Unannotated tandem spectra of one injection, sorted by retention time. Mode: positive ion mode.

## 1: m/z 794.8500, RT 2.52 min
122.9244 (27); 151.0178 (3); 157.8728 (3); 158.9636 (10); 190.9107 (5); 204.9569 (6); 224.9814 (4); 226.9507 (86); 236.9057 (8); 242.9243 (24); 243.9285 (4); 258.8991 (19); 272.9436 (100); 273.9456 (27); 274.9418 (9); 288.9186 (11); 304.8913 (32); 306.8911 (5); 320.8667 (11); 340.9320 (23); 408.9188 (7)

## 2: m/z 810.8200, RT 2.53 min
122.9245 (6); 124.9375 (4); 174.9379 (8); 204.9563 (5); 218.1425 (4); 226.9512 (36); 236.9046 (7); 242.9250 (54); 258.8994 (6); 272.9446 (36); 277.9812 (5); 288.9176 (100); 289.9196 (13); 290.9160 (21); 304.8904 (10); 356.9030 (24); 358.9269 (5); 408.9191 (7)

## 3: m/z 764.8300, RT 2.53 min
106.9509 (7); 122.9249 (24); 158.9641 (8); 174.9377 (20); 190.9113 (4); 226.9512 (58); 236.9049 (4); 242.9251 (100); 251.8817 (3); 258.8984 (23); 272.9424 (24); 273.9459 (5); 274.8743 (4); 288.9182 (83); 289.9184 (16); 290.9156 (14); 304.8924 (4); 356.9047 (17); 378.9002 (8); 394.8698 (4); 408.9141 (5); 424.8919 (16); 525.5315 (4)

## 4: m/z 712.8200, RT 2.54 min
106.9506 (13); 120.9581 (6); 122.9246 (98); 149.0297 (6); 174.9378 (14); 190.9114 (10); 226.9517 (38); 236.9042 (44); 240.2596 (6); 242.9249 (85); 244.8589 (6); 258.8988 (53); 260.8973 (6); 272.9440 (10); 288.9175 (80); 290.9184 (11); 304.8911 (100); 305.8946 (12); 306.8901 (23); 318.3098 (5); 424.8918 (9); 442.1770 (6); 445.2802 (6)

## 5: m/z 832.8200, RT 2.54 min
122.9245 (18); 174.9388 (5); 190.9114 (6); 226.9509 (35); 242.9251 (100); 258.8986 (37); 272.9440 (5); 274.8728 (11); 288.9178 (65); 290.9157 (7); 356.9051 (20); 358.9006 (4); 378.9000 (11); 394.8771 (8); 408.9193 (9); 424.8931 (37); 426.8876 (6); 462.8539 (5); 487.1153 (5); 518.2101 (5)

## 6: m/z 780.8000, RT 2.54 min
110.0413 (4); 122.9245 (55); 174.9377 (11); 190.9119 (12); 226.9516 (36); 234.1272 (8); 236.9055 (27); 242.9252 (100); 258.8982 (82); 274.8728 (16); 288.9176 (74); 289.9196 (7); 290.9181 (9); 304.8926 (98); 305.8930 (10); 306.8915 (14); 326.8879 (7); 336.1934 (6); 378.8987 (8); 424.8924 (30); 430.9100 (10); 440.8661 (7); 719.2395 (8)

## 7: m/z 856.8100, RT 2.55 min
174.9375 (5); 207.8210 (5); 226.9511 (56); 227.9553 (5); 230.7577 (4); 242.9251 (100); 244.9238 (14); 296.2600 (5); 304.8908 (9); 310.9124 (11); 362.9260 (34); 378.8994 (54); 380.8997 (8); 430.9144 (12); 446.8871 (23); 534.6058 (6); 682.0494 (7)

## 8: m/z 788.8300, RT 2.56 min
174.9378 (6); 226.9512 (44); 242.9251 (100); 243.9287 (5); 244.9231 (20); 310.9116 (5); 362.9268 (21); 378.8997 (23); 380.8974 (4); 430.9121 (6); 446.8849 (3); 459.7202 (3); 609.2042 (3)

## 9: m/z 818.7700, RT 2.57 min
122.9245 (32); 124.9224 (2); 158.9638 (3); 174.9379 (4); 190.9123 (9); 226.9511 (21); 242.9250 (58); 244.9240 (3); 258.8716 (4); 258.8989 (100); 259.9030 (4); 260.8976 (14); 272.9429 (3); 274.8724 (22); 276.8724 (4); 310.9136 (4); 326.8853 (16); 342.8618 (2); 362.9264 (3); 378.8994 (33); 394.8727 (23); 410.8453 (4); 430.9140 (5); 446.8863 (17); 462.8599 (5); 478.8332 (3); 530.8524 (3); 582.8580 (3)

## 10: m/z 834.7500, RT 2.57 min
122.9245 (44); 174.9382 (4); 190.9119 (21); 226.9515 (18); 242.9251 (59); 243.9293 (4); 245.7268 (3); 258.8995 (100); 260.8984 (8); 274.8726 (44); 288.9164 (5); 290.9138 (5); 310.9121 (6); 326.8859 (7); 342.8601 (5); 362.9255 (6); 378.9005 (20); 394.8745 (25); 410.8475 (17); 430.9131 (10); 446.8868 (20); 462.8598 (18); 478.8333 (5); 530.8469 (6); 580.2996 (5); 832.1616 (5)

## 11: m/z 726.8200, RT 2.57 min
106.9509 (23); 122.9246 (59); 124.9228 (7); 158.9639 (7); 174.9378 (22); 190.9115 (16); 226.9509 (38); 242.9252 (100); 244.9241 (4); 258.8987 (38); 260.8983 (8); 272.9441 (8); 284.8309 (4); 304.8924 (16); 310.9115 (8); 362.9266 (21); 378.8983 (40); 394.8740 (15); 430.9127 (24); 433.0172 (4); 446.8883 (31); 462.8607 (8); 491.5695 (4)

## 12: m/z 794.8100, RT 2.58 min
122.9245 (43); 174.9379 (15); 190.9117 (26); 192.8962 (6); 226.9515 (29); 242.9251 (100); 244.9261 (7); 258.8997 (52); 304.8900 (16); 310.9138 (8); 319.8297 (6); 362.9262 (13); 378.8983 (49); 394.8745 (11); 430.9115 (27); 446.8853 (45); 462.8623 (12); 498.9011 (10); 514.8797 (13); 546.7056 (7)

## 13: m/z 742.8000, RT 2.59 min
106.9508 (10); 122.9244 (100); 124.9223 (6); 174.9375 (12); 178.0018 (6); 190.9115 (31); 226.9517 (34); 242.9250 (98); 258.8983 (89); 260.8968 (8); 274.8741 (17); 307.3099 (5); 310.9125 (7); 326.8866 (8); 362.9246 (22); 378.9002 (50); 389.4339 (5); 394.8732 (28); 430.9116 (27); 446.8886 (39); 462.8592 (25); 499.2645 (6); 670.9573 (6)

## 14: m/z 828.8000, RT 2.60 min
120.8434 (5); 122.9245 (64); 124.9225 (13); 125.0837 (6); 158.9651 (9); 174.9374 (15); 190.9105 (11); 226.9516 (44); 242.9245 (100); 258.8983 (53); 260.8985 (15); 262.2815 (7); 274.8712 (10); 362.9276 (11); 378.8988 (55); 394.8736 (21); 430.9132 (54); 446.8863 (63); 462.8609 (20); 478.8385 (10); 498.9025 (12); 582.8633 (16)

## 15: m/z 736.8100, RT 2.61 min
106.9511 (9); 122.9247 (29); 124.9227 (9); 174.9379 (10); 190.9119 (10); 226.9511 (18); 242.9251 (100); 243.9292 (6); 244.9236 (17); 258.8989 (66); 260.8969 (28); 310.9128 (6); 326.8866 (8); 328.8828 (2); 362.9247 (3); 378.8995 (19); 394.8727 (12); 396.8729 (2); 446.8872 (7)

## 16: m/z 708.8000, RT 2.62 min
106.9509 (8); 122.9247 (100); 124.9228 (15); 174.9382 (8); 190.9118 (24); 206.8851 (7); 226.9516 (22); 242.9251 (81); 244.9252 (7); 258.8990 (85); 259.9009 (3); 260.8980 (15); 263.1219 (3); 274.8714 (25); 276.2889 (3); 276.8728 (4); 289.0018 (4); 310.9119 (6); 326.8845 (14); 362.9255 (15); 378.9008 (41); 394.8724 (26); 409.0050 (4); 412.8426 (4); 430.9134 (8); 446.8904 (26); 462.8601 (25); 530.8495 (4)

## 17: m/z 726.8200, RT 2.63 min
106.9507 (13); 111.0582 (6); 122.9245 (88); 124.9223 (8); 174.9380 (11); 190.9119 (14); 226.9514 (32); 242.9254 (100); 244.9240 (7); 258.8983 (81); 274.8727 (13); 276.8704 (7); 326.8856 (8); 362.9260 (23); 378.8997 (36); 394.8730 (30); 410.8503 (9); 430.9133 (24); 446.8865 (26); 462.8617 (12)

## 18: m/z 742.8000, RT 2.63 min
106.9510 (5); 122.9246 (100); 124.9223 (10); 152.8902 (4); 153.9102 (4); 158.9643 (5); 174.9367 (5); 190.9117 (30); 192.9104 (6); 206.8865 (6); 226.9504 (20); 242.9252 (77); 258.8987 (80); 260.8960 (7); 274.8727 (26); 284.0575 (5); 310.9112 (10); 326.8866 (7); 362.9249 (7); 378.9014 (35); 394.8737 (45); 430.9156 (15); 446.8888 (23); 462.8604 (25); 514.8734 (8); 530.8434 (5)

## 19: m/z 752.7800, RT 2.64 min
106.9507 (4); 122.9246 (50); 124.9227 (12); 174.9378 (7); 190.9113 (18); 192.9100 (6); 206.8855 (3); 226.9512 (7); 242.9022 (2); 242.9251 (60); 244.9240 (11); 258.8991 (100); 259.9022 (3); 260.8974 (37); 274.8730 (22); 276.8715 (13); 310.9102 (3); 326.8860 (9); 328.8839 (3); 342.8607 (2); 378.8988 (14); 394.8742 (17); 396.8729 (3); 446.8859 (6); 462.8607 (8); 478.8367 (2)

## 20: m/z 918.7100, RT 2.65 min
170.0578 (7); 190.9113 (18); 201.9313 (3); 206.8863 (4); 242.9259 (22); 258.8991 (100); 260.8990 (5); 274.8725 (82); 276.8717 (9); 292.0822 (4); 326.8853 (6); 378.8993 (9); 394.8751 (40); 396.8713 (5); 410.8471 (31); 462.8629 (24); 478.8373 (18); 582.8627 (6); 716.0776 (6); 750.7849 (7)

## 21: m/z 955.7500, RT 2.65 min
154.0833 (5); 167.8572 (5); 170.0576 (7); 173.9434 (7); 190.9120 (7); 199.7819 (5); 226.9519 (6); 241.2224 (6); 242.9246 (69); 258.8995 (100); 260.8967 (10); 274.8723 (15); 326.8865 (10); 342.8564 (6); 362.9267 (6); 371.2896 (7); 378.8997 (47); 383.4274 (6); 394.8737 (56); 396.8690 (7); 446.8877 (27); 462.8603 (37); 464.8628 (7); 482.1278 (6); 601.1464 (7)

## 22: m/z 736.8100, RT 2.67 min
154.0837 (86); 155.0862 (3); 170.0575 (71); 221.0285 (4); 263.0159 (3); 285.1779 (100); 286.1813 (13); 300.9794 (4); 301.1523 (13); 315.1875 (4); 330.0057 (4); 353.1663 (13); 369.1387 (5); 515.6910 (4); 535.6717 (4); 719.3702 (4)

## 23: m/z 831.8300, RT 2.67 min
150.1886 (3); 154.0834 (85); 155.0866 (3); 170.0576 (59); 172.0545 (4); 221.0311 (3); 285.1780 (100); 286.1814 (7); 301.1526 (9); 315.1871 (5); 353.1675 (7); 354.1711 (4); 416.2717 (7); 479.9275 (4)

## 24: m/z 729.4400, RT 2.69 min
132.1016 (49); 144.1014 (6); 154.0836 (77); 162.1119 (12); 170.0578 (50); 263.1965 (10); 280.0899 (6); 285.1777 (100); 301.1512 (13); 416.2670 (6); 569.9384 (7); 653.3434 (7); 703.3198 (6)

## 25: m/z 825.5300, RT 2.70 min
129.8658 (3); 132.1017 (45); 144.1016 (10); 154.0839 (39); 162.1124 (29); 170.0576 (22); 263.1979 (7); 285.1775 (100); 286.1805 (7); 301.1521 (45); 302.1527 (6); 315.1889 (5); 326.2755 (6); 326.8521 (5); 364.7480 (5); 416.2716 (31); 432.1740 (31); 432.2437 (9); 446.2819 (24); 686.3825 (6)

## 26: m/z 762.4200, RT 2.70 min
132.1018 (100); 154.0834 (32); 162.1122 (8); 170.0582 (8); 258.1095 (20); 263.1949 (23); 285.1779 (31); 301.1519 (6); 315.1877 (6); 378.1408 (5); 691.2675 (6)

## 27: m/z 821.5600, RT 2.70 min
132.1018 (100); 133.1054 (4); 144.1018 (30); 154.0840 (26); 162.1124 (55); 170.0579 (11); 188.0946 (6); 263.1948 (9); 275.1962 (8); 285.1776 (63); 286.1821 (9); 293.2079 (6); 296.0651 (8); 301.1522 (18); 416.2750 (15); 600.9386 (8); 700.4225 (8)

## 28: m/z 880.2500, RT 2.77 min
168.0684 (65); 173.0918 (6); 188.1274 (4); 198.0892 (23); 205.7760 (4); 235.1654 (33); 241.9963 (4); 248.7258 (4); 285.1473 (26); 293.0829 (5); 307.0982 (35); 315.1674 (8); 320.7656 (4); 321.1154 (28); 326.1362 (6); 335.1306 (100); 336.1320 (9); 337.1277 (9); 340.1538 (8); 344.3000 (4); 365.1522 (9); 386.8402 (4); 499.2250 (4); 502.1876 (8); 614.9213 (6); 669.2542 (5); 853.8671 (5)

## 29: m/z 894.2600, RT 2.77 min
168.0686 (48); 170.0643 (3); 173.0920 (4); 198.0884 (24); 198.8538 (2); 235.1650 (28); 285.1475 (30); 307.0989 (30); 315.1664 (7); 321.1146 (22); 335.1302 (100); 336.1329 (14); 337.1252 (4); 340.1534 (4); 365.1487 (14); 390.8087 (3); 402.2285 (4); 446.1302 (6); 452.2090 (5); 460.2076 (4); 474.1616 (4); 502.1908 (4); 524.1738 (5); 619.2717 (4); 669.2468 (4); 704.9748 (4); 742.3680 (4); 860.7203 (4)

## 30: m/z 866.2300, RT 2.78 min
132.1021 (5); 133.9554 (4); 166.1497 (5); 168.0681 (79); 173.0919 (10); 179.0042 (7); 189.1232 (6); 198.0886 (43); 235.1651 (61); 285.1488 (63); 293.0829 (8); 307.0981 (17); 315.1679 (11); 321.1162 (15); 335.1307 (100); 336.1321 (11); 337.1278 (12); 340.1538 (10); 341.8100 (7); 365.1490 (27); 366.1545 (9); 375.1450 (8); 502.1901 (15)

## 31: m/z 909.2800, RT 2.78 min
168.0685 (44); 173.0919 (7); 189.1236 (6); 198.0887 (18); 235.1656 (28); 257.7344 (3); 285.1479 (63); 299.1384 (4); 307.0988 (23); 307.1306 (4); 315.1664 (5); 321.1150 (34); 326.1382 (4); 335.1306 (100); 336.1320 (14); 337.1270 (14); 340.1526 (21); 357.1148 (4); 365.1500 (8); 452.2070 (4); 502.1841 (6); 600.9653 (4); 680.9617 (4); 752.0256 (5); 885.7231 (4)

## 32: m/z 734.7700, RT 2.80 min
118.0865 (24); 145.8551 (2); 154.0531 (5); 168.0455 (3); 168.0685 (100); 169.0720 (3); 173.0916 (4); 198.0884 (12); 209.8815 (3); 285.1466 (15); 290.1708 (5); 321.1137 (9); 335.1339 (59); 336.1336 (6); 343.1323 (3); 502.1558 (13)

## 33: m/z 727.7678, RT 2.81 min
115.9364 (5); 118.0860 (52); 154.0528 (12); 168.0217 (5); 168.0441 (10); 168.0684 (100); 173.0933 (6); 195.8988 (7); 198.0886 (27); 235.1649 (10); 285.1475 (49); 290.1711 (6); 307.0992 (6); 318.3206 (6); 321.1148 (12); 335.0985 (10); 335.1301 (36); 624.5331 (6); 678.9930 (7)

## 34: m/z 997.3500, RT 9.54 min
157.9988 (5); 184.0893 (11); 185.0979 (7); 186.1048 (5); 328.1832 (31); 390.3165 (6); 847.2803 (8); 856.2806 (9); 862.8126 (9); 863.8138 (10); 872.3171 (10); 876.8257 (11); 877.8203 (10); 884.8177 (54); 885.3232 (67); 885.8188 (78); 886.3251 (100); 886.8157 (46); 894.3272 (11)

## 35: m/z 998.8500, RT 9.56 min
184.0901 (5); 185.0978 (11); 279.1902 (5); 328.1839 (32); 329.1877 (11); 338.2737 (5); 359.9244 (5); 496.8266 (6); 558.9295 (6); 845.5954 (6); 855.7794 (9); 863.3138 (11); 885.3270 (39); 885.8248 (100); 886.3200 (80); 886.8193 (50); 887.3304 (9)

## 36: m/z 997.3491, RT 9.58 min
163.9899 (5); 184.0909 (7); 185.0972 (8); 186.1046 (10); 255.0998 (6); 261.9217 (6); 328.1829 (47); 360.0578 (8); 573.2520 (8); 671.9648 (9); 862.8277 (12); 863.3229 (10); 871.3239 (11); 876.8234 (13); 884.8192 (64); 885.3232 (59); 885.8271 (100); 886.3242 (82); 886.8289 (65); 893.3223 (10); 894.3233 (28); 917.5540 (9)

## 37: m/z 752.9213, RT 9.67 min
215.1386 (100); 216.1419 (16); 226.1176 (32); 312.1645 (4); 340.1610 (33); 341.1643 (5); 357.1873 (7); 391.2342 (4); 410.2473 (6); 425.2493 (9); 448.3959 (4); 453.2445 (36); 522.2627 (7); 537.3002 (18); 541.2953 (5); 618.3152 (5); 620.3381 (14); 635.3483 (9); 636.3394 (8); 638.3477 (25); 639.3484 (9); 647.1701 (4); 653.3484 (7); 654.3614 (7)

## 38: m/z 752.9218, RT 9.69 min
215.1386 (100); 216.1424 (9); 226.1182 (39); 230.1132 (4); 308.1959 (6); 316.1850 (11); 340.1614 (44); 341.1639 (5); 343.1965 (15); 357.1876 (6); 391.2313 (6); 408.2244 (4); 409.2422 (10); 410.2406 (4); 425.2474 (15); 453.2455 (47); 522.2657 (13); 537.2994 (6); 538.3075 (5); 618.3223 (6); 620.3362 (12); 621.3401 (4); 635.3499 (16); 636.3433 (13); 638.3519 (33); 639.3525 (18); 653.3607 (16); 654.3660 (5)

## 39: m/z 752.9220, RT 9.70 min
215.1386 (100); 216.1420 (13); 226.1187 (31); 228.1337 (4); 230.1129 (10); 308.1959 (5); 312.1650 (4); 316.1866 (14); 340.1603 (45); 357.1874 (10); 391.2334 (5); 425.2489 (18); 453.2445 (40); 454.2464 (18); 519.2910 (4); 522.2667 (14); 537.3020 (12); 540.2788 (10); 541.2888 (4); 610.3560 (5); 618.3210 (10); 620.3416 (17); 621.3290 (5); 635.3458 (14); 636.3459 (14); 638.3480 (33); 639.3508 (9); 653.3616 (13)

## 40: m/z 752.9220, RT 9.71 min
215.1389 (100); 216.1414 (14); 226.1183 (32); 230.1118 (6); 308.1963 (9); 316.1855 (12); 340.1612 (52); 341.1624 (9); 408.2250 (5); 425.2527 (18); 426.2581 (5); 453.2442 (46); 454.2485 (5); 522.2667 (10); 523.2457 (9); 540.2749 (5); 594.3396 (5); 610.3549 (5); 618.3235 (9); 620.3387 (14); 621.3340 (5); 625.3646 (5); 635.3481 (19); 636.3383 (15); 638.3503 (36); 639.3533 (15); 653.3622 (12); 654.3597 (11)

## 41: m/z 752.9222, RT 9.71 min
215.1387 (100); 216.1424 (7); 226.1183 (34); 227.1221 (5); 230.1124 (6); 308.1942 (5); 316.1869 (14); 340.1613 (46); 341.1628 (17); 357.1873 (5); 409.2484 (5); 425.2495 (13); 453.2436 (30); 454.2490 (5); 522.2634 (6); 523.2577 (5); 537.3013 (16); 540.2775 (4); 541.2924 (4); 610.3547 (5); 618.3217 (4); 620.3399 (14); 621.3397 (6); 635.3504 (13); 636.3373 (12); 638.3506 (28); 639.3503 (12); 653.3584 (13)

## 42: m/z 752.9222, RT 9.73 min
215.1389 (100); 216.1418 (11); 226.1178 (29); 263.1397 (4); 308.1957 (5); 316.1861 (5); 326.1714 (5); 340.1611 (45); 408.2284 (5); 409.2431 (11); 425.2492 (15); 453.2452 (55); 454.2472 (14); 489.2328 (13); 505.2369 (5); 522.2645 (12); 537.3045 (6); 610.3584 (5); 618.3240 (4); 620.3393 (18); 621.3405 (5); 625.3677 (10); 635.3480 (10); 636.3403 (17); 638.3500 (40); 639.3531 (11); 653.3594 (15); 654.3618 (4)

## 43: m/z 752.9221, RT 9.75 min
166.0860 (6); 215.1388 (100); 216.1422 (8); 226.1186 (35); 263.1379 (17); 316.1870 (6); 326.1721 (8); 340.1606 (44); 357.1883 (7); 409.2415 (7); 425.2493 (21); 453.2461 (40); 454.2469 (8); 489.2330 (23); 490.2357 (6); 522.2700 (14); 523.2581 (5); 537.3032 (16); 540.2769 (7); 589.3192 (6); 610.3572 (5); 620.3412 (18); 621.3418 (7); 635.3498 (17); 636.3359 (8); 638.3494 (37); 639.3521 (7); 653.3615 (18)

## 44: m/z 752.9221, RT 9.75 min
169.1322 (5); 215.1388 (100); 216.1425 (6); 226.1175 (30); 263.1407 (5); 308.1950 (6); 312.1665 (6); 316.1859 (6); 323.1332 (5); 340.1621 (43); 341.1600 (5); 391.2319 (6); 408.2295 (5); 425.2485 (9); 453.2443 (40); 490.2373 (16); 522.2670 (17); 537.3074 (7); 540.2797 (6); 610.3568 (6); 618.3282 (9); 620.3392 (16); 635.3477 (15); 636.3418 (15); 638.3550 (26); 639.3577 (9); 653.3570 (8); 654.3582 (5)

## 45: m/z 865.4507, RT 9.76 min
243.1713 (2); 259.1276 (2); 452.1767 (2); 801.3987 (4); 802.4053 (8); 803.3832 (15); 804.3839 (3); 833.4250 (51); 834.4290 (53); 835.4235 (15); 847.4466 (4); 848.4326 (3); 849.4132 (8); 850.4105 (3); 857.8972 (4); 865.4528 (100)

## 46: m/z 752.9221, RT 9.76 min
166.0861 (19); 169.1333 (8); 197.1290 (7); 215.1388 (100); 216.1426 (8); 226.1182 (35); 261.1229 (15); 263.1393 (42); 264.1407 (8); 316.1867 (7); 326.1706 (22); 340.1612 (42); 360.1928 (7); 425.2487 (18); 453.2447 (39); 461.2385 (15); 489.2341 (61); 490.2339 (23); 522.2697 (15); 537.3029 (9); 620.3376 (21); 621.3415 (8); 635.3505 (13); 636.3398 (18); 638.3489 (35); 639.3465 (7); 653.3577 (8); 751.3666 (22)

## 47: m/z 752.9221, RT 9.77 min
166.0857 (8); 215.1386 (100); 222.1417 (5); 226.1180 (33); 246.9212 (5); 263.1382 (7); 308.1961 (7); 316.1847 (8); 340.1616 (45); 425.2506 (21); 442.5303 (5); 453.2456 (47); 454.2499 (6); 488.2079 (6); 490.2385 (8); 491.2375 (7); 505.2352 (6); 522.2645 (7); 618.3164 (9); 620.3362 (8); 635.3497 (9); 636.3410 (8); 638.3542 (37); 639.3513 (7); 653.3572 (21); 738.4424 (6)

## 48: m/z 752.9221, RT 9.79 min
166.0861 (26); 169.1331 (25); 197.1283 (13); 199.1078 (11); 215.1386 (99); 216.1422 (10); 226.1175 (43); 233.1275 (14); 261.1228 (36); 263.1391 (62); 264.1401 (12); 308.1942 (10); 316.1862 (12); 326.1700 (42); 327.1747 (9); 340.1611 (40); 342.1810 (12); 360.1901 (10); 425.2496 (10); 453.2461 (24); 489.2343 (100); 490.2357 (61); 540.2773 (9); 620.3400 (10); 635.3484 (10); 638.3516 (33); 653.3588 (11); 751.3592 (15)

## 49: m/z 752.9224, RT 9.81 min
136.0756 (5); 166.0857 (31); 167.0895 (4); 169.1333 (20); 197.1281 (14); 209.0918 (6); 215.1392 (29); 226.1188 (7); 233.1284 (16); 261.1231 (35); 263.1387 (64); 264.1422 (12); 326.1711 (53); 327.1739 (7); 340.1609 (16); 342.1800 (6); 360.1903 (20); 361.1962 (5); 374.1693 (5); 453.2444 (18); 461.2382 (17); 489.2333 (100); 490.2370 (40); 491.2416 (6); 588.3008 (6); 620.3404 (5); 638.3527 (4); 751.3648 (41)

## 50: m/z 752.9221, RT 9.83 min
136.0761 (7); 166.0862 (36); 169.1335 (28); 181.0970 (8); 197.1273 (22); 209.0913 (6); 215.1387 (22); 233.1273 (19); 234.1311 (6); 261.1237 (35); 263.1383 (73); 264.1426 (11); 326.1712 (51); 327.1724 (10); 340.1602 (7); 342.1808 (6); 360.1917 (11); 361.1931 (5); 374.1678 (8); 453.2445 (7); 461.2394 (31); 462.2422 (9); 489.2338 (100); 490.2362 (55); 491.2392 (7); 638.0507 (6); 638.3510 (7); 751.3631 (28)

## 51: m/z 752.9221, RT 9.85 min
120.0804 (4); 136.0759 (14); 166.0860 (35); 169.1329 (17); 178.1574 (4); 197.1021 (4); 197.1279 (18); 215.1386 (5); 233.1277 (18); 261.1222 (30); 263.1385 (78); 264.1419 (15); 293.1106 (4); 326.1709 (44); 327.1735 (5); 342.1853 (4); 360.1929 (28); 374.1711 (4); 392.1817 (6); 461.2399 (20); 462.2460 (6); 489.2345 (100); 490.2376 (48); 492.6987 (4); 589.3099 (6); 596.4466 (4); 607.0851 (4); 751.3599 (38)

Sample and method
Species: Theonella swinhoei
MS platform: Q Exactive
Preparation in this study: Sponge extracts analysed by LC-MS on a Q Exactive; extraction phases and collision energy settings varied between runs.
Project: Theonella swinhoei (white chemotype)
Accession: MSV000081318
